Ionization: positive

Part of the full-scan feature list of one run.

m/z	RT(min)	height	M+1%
273.164	15.59	1.9e1	-
680.672	15.59	1.7e1	-
631.377	15.59	1.6e1	-
170.095	15.59	1.4e1	-
592.533	15.60	7.4e1	-
618.372	15.60	7.2e1	-
624.602	15.60	4.9e1	-
577.509	15.60	3.4e1	-
181.123	15.60	3.1e1	-
535.478	15.60	2.7e1	-
546.472	15.61	3.6e1	-
606.560	15.62	6.9e1	-
223.983	15.62	3.8e1	-
676.632	15.62	3.4e1	-
688.629	15.62	2.7e1	-
544.462	15.62	2.2e1	-
542.527	15.62	2.2e1	-
545.447	15.62	1.7e1	-
618.550	15.63	5.9e1	-
540.508	15.63	5.6e1	42
142.994	15.63	3.4e1	-
610.588	15.64	5.1e1	-
526.502	15.64	4.9e1	-
650.606	15.64	4.8e1	-
616.549	15.64	3.9e1	-
518.440	15.64	2.3e1	-
827.426	15.64	1.9e1	-
622.582	15.64	6.2e1	-
636.596	15.64	6.0e1	47
632.572	15.64	5.3e1	-
186.974	15.64	3.8e1	-
674.621	15.64	3.4e1	-
572.472	15.64	3.0e1	-
645.570	15.64	2.2e1	-
573.481	15.64	2.2e1	-
629.532	15.64	1.7e1	-
315.183	15.64	1.4e1	-
588.515	15.65	4.9e1	-
614.525	15.65	3.2e1	-
674.607	15.65	3.1e1	-
782.500	15.65	1.4e1	-
672.597	15.66	2.9e1	-
530.430	15.66	1.3e1	-
538.496	15.67	7.1e1	-
568.531	15.67	6.4e1	-
602.525	15.67	6.1e1	-
560.485	15.67	5.1e1	-
565.512	15.67	3.8e1	-
933.566	15.67	3.6e1	-
567.525	15.67	3.5e1	-
702.637	15.67	3.3e1	-
647.581	15.67	3.2e1	-
558.462	15.67	2.9e1	-
441.274	15.67	2.6e1	-
506.441	15.67	2.5e1	-
664.633	15.68	4.3e1	-
510.476	15.68	4.1e1	-
644.559	15.68	3.3e1	-
549.481	15.68	3.2e1	-
715.156	15.68	1.9e1	-
566.530	15.69	7.9e1	-
140.999	15.69	6.4e1	-
522.467	15.70	5.1e1	-
546.477	15.70	3.6e1	-
593.549	15.70	3.5e1	-
615.514	15.70	2.2e1	-
158.966	15.70	2.0e1	-
117.966	15.70	1.8e1	-
101.972	15.70	1.3e1	-
620.566	15.70	7.1e1	-
522.472	15.70	5.4e1	-
529.344	15.70	4.2e1	-
508.446	15.70	3.5e1	-
589.510	15.70	3.1e1	-
608.566	15.71	6.6e1	-
567.534	15.71	3.9e1	-
664.622	15.71	3.5e1	-
633.559	15.71	2.3e1	-
670.577	15.71	2.0e1	-
138.985	15.71	2.0e1	-
536.489	15.72	6.0e1	-
648.598	15.72	5.5e1	-
140.995	15.72	5.3e1	-
113.973	15.72	2.0e1	-
114.018	15.72	1.5e1	-
701.617	15.72	1.4e1	-
510.468	15.73	4.7e1	-
534.463	15.73	4.7e1	-
676.610	15.73	3.2e1	-
642.557	15.73	2.8e1	-
620.576	15.74	6.4e1	-
621.570	15.74	3.7e1	-
668.580	15.74	3.1e1	-
514.505	15.74	2.4e1	-
103.961	15.74	1.8e1	-
673.583	15.74	1.5e1	-
600.381	15.75	5.6e1	-
632.559	15.75	5.2e1	-
605.542	15.75	4.4e1	-
551.492	15.75	3.3e1	-
